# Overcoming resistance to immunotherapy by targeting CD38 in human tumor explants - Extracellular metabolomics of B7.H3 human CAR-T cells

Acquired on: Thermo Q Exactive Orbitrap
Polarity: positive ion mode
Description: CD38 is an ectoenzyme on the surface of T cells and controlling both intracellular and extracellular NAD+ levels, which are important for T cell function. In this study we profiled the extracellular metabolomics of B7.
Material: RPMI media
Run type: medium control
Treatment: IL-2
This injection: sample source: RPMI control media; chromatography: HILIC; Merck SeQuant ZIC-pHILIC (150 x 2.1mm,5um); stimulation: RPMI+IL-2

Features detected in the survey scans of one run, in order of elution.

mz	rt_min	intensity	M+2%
247.104	11.07	1.9e6	-
519.124	11.07	1.9e6	-
548.261	11.07	1.9e6	-
521.112	11.07	1.0e6	-
257.161	11.07	9.0e5	-
317.145	11.07	8.0e5	-
362.172	11.07	4.8e5	-
518.127	11.07	4.5e5	-
187.119	11.07	3.8e5	-
950.819	11.07	3.6e5	-
158.093	11.07	3.3e5	-
381.161	11.07	3.0e5	-
656.347	11.07	2.9e5	-
440.149	11.09	2.6e6	-
359.154	11.09	2.4e6	-
457.131	11.09	1.9e6	-
363.168	11.09	1.9e6	-
415.149	11.09	9.7e5	-
353.167	11.09	7.9e5	-
217.130	11.09	7.9e5	-
84.292	11.09	6.4e5	-
301.150	11.09	6.4e5	-
260.113	11.09	6.0e5	-
275.171	11.09	5.5e5	-
174.087	11.09	4.5e5	-
958.402	11.09	4.5e5	-
673.335	11.09	4.3e5	-
202.124	11.09	3.8e5	-
345.157	11.09	3.3e5	-
175.083	11.09	3.1e5	-
293.182	11.09	3.1e5	-
522.203	11.09	2.9e5	-
203.114	11.10	8.0e5	-
340.666	11.10	5.1e5	-
333.140	11.10	5.1e5	-
278.124	11.10	4.7e5	-
70.064	11.10	3.1e5	-
597.100	11.10	2.9e5	-
175.119	11.12	2.7e6	-
146.081	11.12	2.7e6	-
337.199	11.12	1.9e6	-
337.132	11.12	7.5e5	-
245.124	11.12	6.2e5	-
291.166	11.12	5.3e5	-
379.183	11.12	3.8e5	-
111.044	11.14	7.6e5	-
351.150	11.14	6.1e5	-
198.113	11.14	5.1e5	-
118.065	11.14	4.2e5	-
128.071	11.16	2.8e6	-
553.180	11.16	9.7e5	-
274.056	11.18	1.5e6	-
110.060	11.18	1.3e6	-
260.088	11.18	3.4e5	-
309.129	11.20	1.5e6	-
291.155	11.20	5.8e5	-
342.140	11.20	5.7e5	-
70.065	11.20	5.5e5	-
206.114	11.20	3.9e5	-
282.081	11.20	3.2e5	-
337.108	11.20	3.1e5	-
126.055	11.22	1.4e6	-
252.993	11.22	1.2e6	-
130.086	11.22	9.9e5	-
314.108	11.22	6.0e5	-
278.087	11.22	5.2e5	-
231.011	11.22	4.4e5	-
331.147	11.22	4.0e5	-
200.056	11.22	4.0e5	-
305.146	11.22	3.5e5	-
130.123	11.22	3.4e5	-
323.156	11.24	1.7e6	-
210.061	11.24	1.3e6	-
203.140	11.24	3.8e5	-
414.951	11.24	3.6e5	-
182.045	11.24	3.3e5	-
291.083	11.24	3.0e5	-
315.152	11.26	3.1e6	-
132.066	11.26	1.7e6	-
369.101	11.26	6.1e5	-
203.158	11.26	3.1e5	-
333.093	11.26	3.1e5	-
340.087	11.28	1.7e6	-
362.069	11.28	9.0e5	-
248.077	11.28	6.7e5	-
291.130	11.28	5.8e5	-
203.161	11.28	4.9e5	-
128.071	11.30	2.6e6	-
172.108	11.30	4.0e5	-
419.079	11.30	3.2e5	-
138.055	11.32	1.8e6	-
300.108	11.32	1.4e6	-
204.148	11.32	9.4e5	-
282.097	11.32	3.7e5	-
70.065	11.34	4.6e5	-
234.122	11.34	3.7e5	-
158.129	11.35	4.6e5	-
299.037	11.37	7.4e5	-
181.009	11.37	7.0e5	-
203.141	11.37	4.8e5	-
221.140	11.37	4.5e5	-
203.143	11.37	4.2e5	-
120.045	11.37	3.2e5	-
110.071	11.39	7.8e5	-
417.064	11.39	5.7e5	-
205.118	11.39	3.0e5	-
128.071	11.41	2.3e6	-
157.080	11.41	4.6e5	-
258.061	11.41	3.5e5	-
427.096	11.45	1.6e6	12
221.150	11.45	6.7e5	-
236.124	11.45	4.3e5	-
247.056	11.45	4.2e5	-
329.047	11.47	8.2e5	10
434.106	11.47	6.9e5	-
452.081	11.47	5.8e5	-
131.101	11.53	3.7e5	-
381.065	11.57	6.8e5	10
411.111	11.57	3.5e5	-
392.056	11.57	3.1e5	-
273.072	11.57	2.9e5	-
295.094	11.59	1.9e6	-
464.129	11.61	1.1e6	-
145.061	11.61	7.5e5	-
234.077	11.61	6.8e5	-
276.155	11.65	6.1e5	-
499.225	11.69	3.7e5	-
428.084	11.69	3.4e5	-
273.119	11.69	2.9e5	-
273.145	11.70	5.0e5	-
173.104	11.72	1.1e6	-
192.050	11.72	8.5e5	-
293.102	11.72	4.4e5	-
291.155	11.80	7.6e5	-
331.148	11.82	5.6e5	-
201.984	11.86	9.9e5	-
238.038	11.86	4.3e5	-
147.113	11.92	6.7e5	-
619.167	11.96	2.3e6	10
307.077	11.96	6.0e5	-
123.040	12.00	1.3e6	16
164.067	12.00	7.6e5	15
195.025	12.00	4.1e5	17
317.048	12.08	3.5e5	-
142.939	12.10	9.9e5	-
262.888	12.10	6.9e5	-
183.965	12.10	3.6e5	-
201.040	12.18	1.7e6	-
133.028	12.20	6.4e5	-
137.983	12.20	5.4e5	-
248.022	12.20	4.6e5	-
312.093	12.20	3.9e5	-
292.103	12.24	6.7e5	-
657.236	12.24	6.7e5	-
274.092	12.26	2.8e6	-
138.055	12.26	8.8e5	-
210.061	12.26	3.4e5	-
297.057	12.30	6.8e5	13
256.030	12.30	6.2e5	11
215.016	12.36	1.3e6	-
164.921	12.38	3.3e5	-
191.139	12.44	9.5e5	-
163.108	12.46	5.6e5	-
133.091	12.46	2.9e5	-
155.079	12.47	9.3e5	-
156.077	12.49	2.2e6	-
315.152	12.49	1.5e6	-
134.094	12.49	4.7e5	-
177.087	12.49	4.7e5	-
344.185	12.49	4.0e5	-
265.187	12.49	3.3e5	-
70.065	12.51	3.0e6	-
177.061	12.51	1.1e6	-
400.089	12.51	8.2e5	-
382.079	12.51	3.0e5	-
133.092	12.53	4.2e5	-
116.076	12.53	3.5e5	-
116.075	12.55	4.3e5	-
133.103	12.55	3.6e5	-
161.129	12.61	1.9e6	-
319.077	12.61	4.1e5	-
189.135	12.63	1.2e6	-
83.060	12.69	1.9e6	-
289.151	12.71	3.9e5	-
133.105	12.79	3.0e5	-
130.086	12.81	2.7e6	-
128.954	12.81	5.4e5	-
144.102	12.81	5.1e5	-
142.948	12.81	3.2e5	-
101.071	12.89	3.7e5	-
128.071	12.95	1.7e6	-
203.151	12.97	7.6e5	-
309.079	12.97	7.3e5	-
446.095	12.97	6.8e5	-
428.085	12.99	5.6e5	-
132.066	13.01	6.6e5	-
133.105	13.07	3.8e5	-
104.071	13.09	2.0e6	-
147.077	13.09	1.5e6	-
168.139	13.09	3.3e5	-
319.161	13.11	1.5e6	-
166.071	13.13	1.0e6	-
261.121	13.13	3.5e5	-
118.086	13.29	3.0e6	-
337.172	13.29	2.8e6	-
165.088	13.29	4.1e5	-
145.061	13.30	2.0e6	-
325.161	13.30	1.2e6	-
487.214	13.30	7.1e5	-
110.071	13.30	5.3e5	-
129.102	13.32	2.6e6	-
137.104	13.34	1.8e6	-
128.071	13.36	2.1e6	-
189.135	13.36	8.5e5	-
338.176	13.36	3.7e5	-
147.162	13.36	2.9e5	-
246.181	13.40	2.7e6	-
234.077	13.40	8.4e5	-
130.105	13.40	4.1e5	-
147.093	13.42	3.0e5	-
901.801	13.44	3.7e5	-
147.134	13.44	3.1e5	-
147.160	13.46	7.6e5	-
147.103	13.46	6.0e5	-
130.126	13.46	4.1e5	-
130.078	13.46	3.5e5	-
912.802	13.46	3.2e5	-
912.864	13.46	3.1e5	-
910.195	13.46	2.9e5	-
130.080	13.48	4.7e5	-
147.124	13.48	4.3e5	-
128.071	13.50	2.9e6	-
912.733	13.50	5.6e5	-
207.051	13.50	4.5e5	-
855.873	13.50	3.6e5	-
315.200	13.50	3.2e5	-
118.086	13.52	3.2e6	-
169.095	13.52	2.9e6	-
359.164	13.52	1.0e6	-
293.218	13.52	9.7e5	-
131.083	13.52	6.4e5	-
101.107	13.52	5.6e5	-
912.532	13.52	5.0e5	-
912.665	13.52	4.3e5	-
99.092	13.52	3.9e5	-
109.101	13.52	3.4e5	-
191.103	13.54	1.1e6	-
133.097	13.54	7.1e5	-
90.095	13.54	4.6e5	-
152.047	13.54	4.4e5	-
136.100	13.54	3.4e5	-
102.091	13.54	3.3e5	-
194.085	13.56	4.9e5	-
315.188	13.56	4.4e5	-
901.865	13.56	4.4e5	-
147.122	13.56	4.4e5	-
111.092	13.56	2.9e5	-
147.118	13.58	1.9e6	-
130.090	13.58	1.2e6	-
130.082	13.58	1.1e6	-
112.076	13.58	8.5e5	-
147.095	13.58	4.2e5	-
147.101	13.58	3.9e5	-
147.126	13.58	3.3e5	-
154.124	13.60	6.8e5	-
130.106	13.60	5.9e5	-
137.117	13.60	4.0e5	-
845.374	13.60	3.0e5	-
233.124	13.67	6.2e5	-
137.104	13.71	2.6e6	-
70.065	13.71	3.8e5	-
128.954	13.75	3.6e5	-
175.180	13.79	8.4e5	-
128.071	13.81	3.0e6	-
118.086	13.83	3.0e6	-
219.083	13.83	1.4e6	-
235.057	13.83	3.4e5	-
415.177	13.83	3.0e5	-
393.195	13.85	1.1e6	-
567.307	13.87	6.0e5	-
175.149	13.89	7.6e5	-
175.104	13.91	1.7e6	-
87.079	13.91	3.5e5	-
83.060	13.95	2.6e6	-
719.436	13.95	1.8e6	-
86.096	13.95	3.4e5	-
175.144	13.96	1.9e6	-
175.091	13.98	1.2e6	-
235.098	13.98	4.1e5	-
735.410	13.98	3.6e5	-
871.566	14.00	1.2e6	-
178.127	14.00	6.2e5	-
882.556	14.00	4.3e5	-
697.454	14.02	3.3e6	-
157.109	14.02	3.0e6	-
114.103	14.02	2.1e6	-
292.198	14.02	7.2e5	-
371.201	14.02	3.8e5	-
213.075	14.04	8.2e5	-
842.443	14.04	6.4e5	-
74.024	14.04	5.5e5	-
173.104	14.04	5.2e5	-
174.867	14.04	4.9e5	-
180.075	14.04	3.8e5	-
145.108	14.06	2.0e6	-
175.100	14.06	1.2e6	-
159.096	14.06	1.2e6	-
387.210	14.06	7.1e5	-
872.567	14.06	5.5e5	-
546.328	14.06	5.1e5	-
87.079	14.06	4.9e5	-
175.372	14.06	3.8e5	-
175.132	14.08	3.1e6	-
177.119	14.08	1.7e6	-
372.216	14.08	9.2e5	-
359.239	14.08	7.2e5	-
351.236	14.08	5.6e5	-
238.115	14.08	4.8e5	-
387.186	14.08	4.6e5	-
131.101	14.10	1.2e6	-
198.105	14.10	5.1e5	-
112.087	14.12	2.7e6	-
131.129	14.12	1.1e6	-
893.546	14.12	7.9e5	-
73.063	14.12	6.2e5	-
129.114	14.12	6.1e5	-
969.610	14.12	2.9e5	-
175.059	14.14	3.0e6	-
175.182	14.14	2.6e6	-
146.165	14.14	1.2e6	-
179.091	14.14	7.6e5	-
368.196	14.14	3.3e5	-
130.095	14.14	3.0e5	-
545.326	14.16	2.1e6	-
184.124	14.16	8.3e5	-
720.437	14.16	7.3e5	-
175.141	14.16	6.4e5	-
741.417	14.16	5.2e5	-
174.088	14.16	3.6e5	-
561.297	14.16	3.1e5	-
175.095	14.18	1.2e6	-
146.093	14.20	6.3e5	-
175.167	14.20	3.3e5	-
567.306	14.21	6.6e5	-
113.071	14.21	5.1e5	-
126.066	14.21	3.1e5	-
114.055	14.23	4.4e5	-
393.194	14.27	1.3e6	-
219.083	14.29	2.0e6	-
235.057	14.29	4.6e5	-
415.176	14.29	3.3e5	-
392.288	14.29	2.9e5	-
175.147	14.31	6.3e5	-
253.096	14.37	4.7e5	-
112.087	14.41	3.0e6	-
175.178	14.43	4.2e5	-
190.132	14.47	4.3e5	-
147.076	14.49	8.7e5	-
130.159	14.51	1.8e6	-
144.113	14.51	6.7e5	-
114.066	14.53	5.2e5	-
128.071	14.62	2.9e6	-
144.982	14.62	5.2e5	-
164.067	14.62	5.1e5	-
130.050	14.64	1.1e6	-
235.093	14.64	9.3e5	-
129.066	14.64	5.9e5	-
112.087	14.70	3.1e6	-
147.077	14.70	2.1e6	-
124.087	14.70	7.4e5	-
70.065	14.70	4.2e5	-
128.071	14.80	2.6e6	-
88.076	14.80	1.1e6	-
155.107	14.80	3.9e5	-
175.179	14.80	3.3e5	-
83.060	14.82	1.6e6	-
154.109	14.82	6.1e5	-
119.090	14.82	3.0e5	-
110.071	14.84	5.1e5	-
241.155	14.86	3.7e5	-
175.127	14.92	7.2e5	-
202.180	14.98	5.4e5	-
175.113	15.02	6.9e5	-
187.144	15.05	3.1e5	-
190.108	15.19	9.7e5	-
109.101	15.19	4.6e5	-
118.065	15.19	3.1e5	-
152.047	15.23	6.8e5	-
168.139	15.23	5.7e5	-
119.082	15.31	5.0e5	-
337.172	15.33	9.9e5	-
166.071	15.35	4.0e5	-
114.091	15.37	2.2e6	-
309.129	15.37	5.1e5	-
262.888	15.45	4.5e5	-
120.066	15.45	4.2e5	-
309.129	15.47	2.5e6	-
257.933	15.47	1.0e6	-
170.118	15.65	2.9e5	-
194.118	15.67	5.9e5	-
